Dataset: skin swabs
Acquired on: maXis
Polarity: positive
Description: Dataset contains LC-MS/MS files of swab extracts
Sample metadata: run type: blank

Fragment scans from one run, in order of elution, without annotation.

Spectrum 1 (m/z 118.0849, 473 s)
high (over 40%): 118.0878. low (up to 10%): 90.9030.

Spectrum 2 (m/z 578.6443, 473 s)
high (over 40%): 184.8936 228.1292 249.8655 326.3772 497.3092 500.7076 542.8190. mid (10 to 40%): 210.8732 242.9587 295.0911 363.0943 373.1481 373.3876 403.4507.

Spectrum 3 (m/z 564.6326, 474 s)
high (over 40%): 564.6386. mid (10 to 40%): 292.2300 310.3078 526.3912. low (up to 10%): 186.9369 211.0798 276.7839 310.3590 313.0122 376.8377 400.0766 486.1430 494.8160 506.1467 511.7702 528.6033 561.5278 562.4423.

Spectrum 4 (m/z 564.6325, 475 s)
high (over 40%): 227.1053 228.1185 228.8833 256.8955 298.3398 369.2138 525.4085. mid (10 to 40%): 159.1175 217.8406 267.0021 397.6523 530.8557 561.6287 562.5778 562.6144.

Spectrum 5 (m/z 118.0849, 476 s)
high (over 40%): 118.0867. mid (10 to 40%): 117.9625 118.1228.

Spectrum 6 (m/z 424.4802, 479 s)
high (over 40%): 167.0650 227.0847 228.1175 231.2137 240.2705 361.2046 377.9831 385.2398 386.2462 388.2142. mid (10 to 40%): 350.9933 369.3162 385.3173 406.3582.

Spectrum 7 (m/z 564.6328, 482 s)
high (over 40%): 183.1796 185.8848 214.8673 261.1245 298.3394 300.0370 300.8139 312.3581 328.8221 361.3091 398.0561 400.7451 407.7945 487.8108 525.0914 531.3120 562.6168 563.1284.

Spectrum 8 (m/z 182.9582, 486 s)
high (over 40%): 138.9706 155.9786. mid (10 to 40%): 139.9951 141.9608 152.1052 179.9958. low (up to 10%): 152.1260.

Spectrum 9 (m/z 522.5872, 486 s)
high (over 40%): 520.5873. mid (10 to 40%): 139.0543 228.1249 270.3104 298.3461. low (up to 10%): 241.9229 256.1209 271.3122 281.2233 316.7576 361.0088 439.3023 483.9159 520.2252 520.7150.

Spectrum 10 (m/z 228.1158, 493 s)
high (over 40%): 177.1328 182.9605 200.9693. mid (10 to 40%): 94.8947 154.2036 215.0953.

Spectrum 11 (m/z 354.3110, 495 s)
high (over 40%): 313.2912 331.3023. mid (10 to 40%): 117.0743 332.3023. low (up to 10%): 77.0072 101.0545 104.0826 113.0803 126.1373 147.0838 172.1204 224.0963 228.1209 295.2791 314.2981 331.3430 333.3122 336.3177.

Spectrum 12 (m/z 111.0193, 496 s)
high (over 40%): 110.0710 111.0936. mid (10 to 40%): 111.0522 111.0700. low (up to 10%): 110.0980.

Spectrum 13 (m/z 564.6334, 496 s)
high (over 40%): 282.2774 310.3121 564.6403. mid (10 to 40%): 228.1191 281.2935 299.3011 311.3074 312.3617 562.6177. low (up to 10%): 184.8864 283.2828 284.2899 309.3191 330.9209 358.3898 384.1588 487.9428 522.9478.

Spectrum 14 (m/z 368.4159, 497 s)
high (over 40%): 228.1255 368.4187. mid (10 to 40%): 117.0949 171.0134 311.1245. low (up to 10%): 245.0109 277.0475 284.8133 295.0444 365.7055.

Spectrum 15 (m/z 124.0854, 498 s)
high (over 40%): 124.0886. low (up to 10%): 105.9565 109.0608.

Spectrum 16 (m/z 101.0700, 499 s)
high (over 40%): 101.0706. mid (10 to 40%): 100.0819 100.1114.

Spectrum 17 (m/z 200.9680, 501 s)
high (over 40%): 103.0370 137.9677 139.9655 141.9375 156.9675 171.9704 177.9590 182.9778. mid (10 to 40%): 82.9458.

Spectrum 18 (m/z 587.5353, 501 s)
high (over 40%): 587.5432. mid (10 to 40%): 543.1422. low (up to 10%): 80.9363 331.9025 381.0680 389.1110 398.8586 473.0904 495.0048 547.0881 567.5340.

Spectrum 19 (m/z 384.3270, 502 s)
high (over 40%): 384.3279. mid (10 to 40%): 123.1197 146.1055 257.1328 273.8667 281.2437 283.8323 319.9412 326.1150 327.1349 338.3426 366.3875. low (up to 10%): 196.2374 291.2295.

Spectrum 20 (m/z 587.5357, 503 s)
high (over 40%): 196.8687 228.1234 247.1322 324.8088 333.0158 429.9766 439.9781 477.8471 515.0555 531.2005 543.2485 585.5797. mid (10 to 40%): 249.8573 302.3137 374.9673 417.6640 473.2837 500.3694.

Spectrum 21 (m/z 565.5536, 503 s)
high (over 40%): 282.2780 310.3109. mid (10 to 40%): 281.2954 283.2810 311.3145 327.3325 328.3355 562.6328 563.3743. low (up to 10%): 228.1152 286.8376 300.3006 309.3290 312.3242 324.7447 532.3684 556.4288 563.6262.

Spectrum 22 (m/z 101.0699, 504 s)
high (over 40%): 101.0713. low (up to 10%): 77.0060.

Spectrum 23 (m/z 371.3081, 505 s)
high (over 40%): 129.0552 369.4272. mid (10 to 40%): 130.0573 147.0715 228.1162 229.1210 254.8184 259.1864 267.0045 269.2750 284.8154 287.0643 301.0628 324.9074 336.1211 336.3179 369.3556. low (up to 10%): 369.2498.

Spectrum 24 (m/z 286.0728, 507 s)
high (over 40%): 228.1208. mid (10 to 40%): 153.1612 215.8895 216.9259 217.8844 230.8678 284.2102 284.2599 284.2912. low (up to 10%): 236.0112.

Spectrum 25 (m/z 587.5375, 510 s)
high (over 40%): 177.1027 228.1238 278.8269 319.0585 375.2040 414.8712 421.1833 431.0939 442.3248 445.0352 462.0487 496.8368 542.1687 544.8884 585.5527. mid (10 to 40%): 558.1135.

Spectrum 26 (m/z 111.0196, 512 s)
high (over 40%): 110.0191 110.0711 110.0881 111.0943. mid (10 to 40%): 111.0611.

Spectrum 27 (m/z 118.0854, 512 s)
high (over 40%): 118.0870. low (up to 10%): 87.9542.

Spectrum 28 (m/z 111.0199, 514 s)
high (over 40%): 100.0122.

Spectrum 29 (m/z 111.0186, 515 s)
high (over 40%): 99.0130 111.0197. mid (10 to 40%): 90.0464.

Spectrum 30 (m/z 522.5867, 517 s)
high (over 40%): 520.5800. mid (10 to 40%): 298.3455. low (up to 10%): 228.1325 239.0942 270.3161 271.3123 285.0044 290.8329 299.3543 337.1953 392.9615 412.1303 413.8153 419.3786 435.2931 438.9282 468.2339 508.4330.

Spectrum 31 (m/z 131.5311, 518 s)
high (over 40%): 90.9064 115.9668 121.9671. mid (10 to 40%): 112.0200 124.9653 126.9652.

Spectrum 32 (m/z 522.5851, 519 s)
high (over 40%): 520.5792. low (up to 10%): 149.0431 178.0060 226.1038 228.1269 268.2912 269.2944 270.3139 272.3253 288.0773 291.1483 294.3065 296.3290 301.0597 308.8125 381.3248 481.9917 516.3783.

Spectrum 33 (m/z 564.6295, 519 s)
high (over 40%): 228.1171 282.2775 299.3109 327.3348 562.6218. mid (10 to 40%): 138.9043 212.8811 236.1002 281.2956 282.2344 296.3092 310.3065 311.3173 323.2066 408.8365 480.0878 527.3844 528.3849.

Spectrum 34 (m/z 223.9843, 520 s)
high (over 40%): 141.9391 182.9647 200.9756. mid (10 to 40%): 96.9379 137.9684 159.9335 177.9568 181.9283 183.9691 201.9765 221.9403. low (up to 10%): 93.1152 156.1066 201.1632.

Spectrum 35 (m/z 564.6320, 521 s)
high (over 40%): 228.1196 310.3139 311.3141. mid (10 to 40%): 89.0615 152.9536 265.9044 280.0988 281.2900 282.2798 283.2809 296.3286 309.3202 328.3400 358.0115 459.1656 485.1526 547.4399 562.4378.

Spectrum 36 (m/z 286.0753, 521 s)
high (over 40%): 228.1196. mid (10 to 40%): 198.0210 200.0981 239.9119 263.8900. low (up to 10%): 80.9515 155.1843 176.8756 222.8686 228.1934 229.1464 239.2724 240.0853 244.8802 261.8864 286.0729.

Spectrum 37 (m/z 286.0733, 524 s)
high (over 40%): 228.1205. mid (10 to 40%): 83.0845 160.0868 210.8869 214.1328 228.0784 228.1578 230.0911 243.8874. low (up to 10%): 148.0618 199.9709 211.2688 229.1382 229.2271.

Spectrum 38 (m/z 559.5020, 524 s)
high (over 40%): 228.1257 441.3011. mid (10 to 40%): 182.8924 223.0886 495.1091 519.0110 556.4244 557.1411. low (up to 10%): 127.1173 198.9943 240.2000 342.3874 486.7099.

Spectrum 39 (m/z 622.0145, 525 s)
high (over 40%): 187.1264 228.1233 228.9136 271.9226 276.9730 309.2723 330.9420 331.9521 333.9844 351.9572 367.2907 382.3342 413.9695 475.9934 527.1248 537.5526 559.5298 603.0200.

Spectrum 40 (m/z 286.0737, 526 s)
high (over 40%): 228.1216. mid (10 to 40%): 229.1185 238.8824 246.9001 284.3328 286.0768. low (up to 10%): 126.9595 194.8686 205.0674 257.9144.

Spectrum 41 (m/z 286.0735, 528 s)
high (over 40%): 228.1193. mid (10 to 40%): 209.1939 215.0949 215.8918 238.8718 243.8793 263.8894 269.1868 286.0747. low (up to 10%): 234.9015 253.9621.

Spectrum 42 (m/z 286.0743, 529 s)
high (over 40%): 228.1198. mid (10 to 40%): 80.9497 228.0902 229.1248. low (up to 10%): 126.9659 284.2850 284.3116.

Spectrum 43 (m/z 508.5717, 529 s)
high (over 40%): 165.1150 175.1364 190.9008 228.1204 237.1636 257.2961 284.9147 298.3419 324.2366 344.1089 417.3587 429.9112 465.9443 506.2579 506.4631. mid (10 to 40%): 289.2492 334.7797 441.9227.

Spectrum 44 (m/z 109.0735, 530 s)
high (over 40%): 109.0774. mid (10 to 40%): 77.9991.

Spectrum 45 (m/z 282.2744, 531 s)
high (over 40%): 111.1156 139.1563 241.1204.

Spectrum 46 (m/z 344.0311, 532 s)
high (over 40%): 228.1227. mid (10 to 40%): 226.1055 228.0965 299.0583 299.1340 301.0604 327.1601 342.4094.

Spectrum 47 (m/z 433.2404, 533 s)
high (over 40%): 228.1192. mid (10 to 40%): 136.0744 167.1042 213.0432 251.0739 283.0920 362.2310. low (up to 10%): 138.9476 150.0429 159.9050 177.9871 194.9986 264.9556 267.0494 315.8355 390.9692 400.1625 430.7967.

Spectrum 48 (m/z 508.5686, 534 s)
high (over 40%): 127.1499 162.9037 191.9007 204.0036 219.9437 228.1202 234.2244 269.0050 281.8477 283.2773 306.8166 341.1254 351.2234 400.9431 409.9882 473.4394 491.4234. mid (10 to 40%): 257.8829.

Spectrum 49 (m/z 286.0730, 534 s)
high (over 40%): 228.1205. mid (10 to 40%): 119.9696 239.1447 244.1192 261.9042 268.0043 284.3306. low (up to 10%): 225.2458.

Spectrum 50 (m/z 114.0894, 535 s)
high (over 40%): 114.0923. mid (10 to 40%): 97.0683.

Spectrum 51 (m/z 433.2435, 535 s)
high (over 40%): 228.1168. mid (10 to 40%): 114.1394 208.0961 265.0899 267.0643 275.1222 284.1783 350.3105 374.1840. low (up to 10%): 229.0023 230.1254 318.1385 320.0228 398.4601.

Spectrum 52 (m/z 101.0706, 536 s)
high (over 40%): 101.0727. mid (10 to 40%): 100.1151.

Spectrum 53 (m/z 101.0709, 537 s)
high (over 40%): 101.0699. mid (10 to 40%): 100.5880.

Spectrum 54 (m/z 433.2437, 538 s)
high (over 40%): 228.1184. mid (10 to 40%): 140.0709 148.9896 229.1203 230.1336 249.1900 331.1548 388.9811. low (up to 10%): 177.1272 180.9801 228.1489 389.3434 390.2864 392.9909 431.3388.

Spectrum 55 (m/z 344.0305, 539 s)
high (over 40%): 228.1185. mid (10 to 40%): 82.9456 258.1123 284.2158 301.0601 327.0527 328.2045. low (up to 10%): 226.1085.

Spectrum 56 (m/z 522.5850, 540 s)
high (over 40%): 520.5737. mid (10 to 40%): 87.0476 298.3447. low (up to 10%): 225.0606 228.1278 229.0803 239.0848 245.0649 268.3040 270.3108 357.2305 405.1709 448.0318 478.9664 479.2787 520.2913.

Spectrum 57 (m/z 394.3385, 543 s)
high (over 40%): 228.1193 322.2508. mid (10 to 40%): 123.0660 225.1580 226.1061 269.1472 271.2379 323.2600 324.2589 326.0454 338.3335 354.9711 359.1578. low (up to 10%): 207.1877 292.0772 347.3608.

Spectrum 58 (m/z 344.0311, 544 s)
high (over 40%): 228.1211. mid (10 to 40%): 82.9474 97.1064 206.1455 226.0996 229.1210 302.1404 304.9812 342.1604 342.2619. low (up to 10%): 101.0599 210.9448 321.8113.

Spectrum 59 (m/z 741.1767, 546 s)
high (over 40%): 281.0503 299.0619 429.0883 503.0953 504.1087. mid (10 to 40%): 228.1278 239.0966 267.0004 282.0487 300.0595 302.0551 326.9682 355.0647 357.0664 359.0246 430.0539 430.0911 505.1039.

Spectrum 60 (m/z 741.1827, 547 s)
high (over 40%): 265.0198 281.0501 299.0623 355.0660 415.0361 429.0921 503.1124 505.0963. mid (10 to 40%): 147.0628 221.0900 226.0404 228.1243 266.9971 300.0567 326.9620 416.0380 430.0909 504.0965.
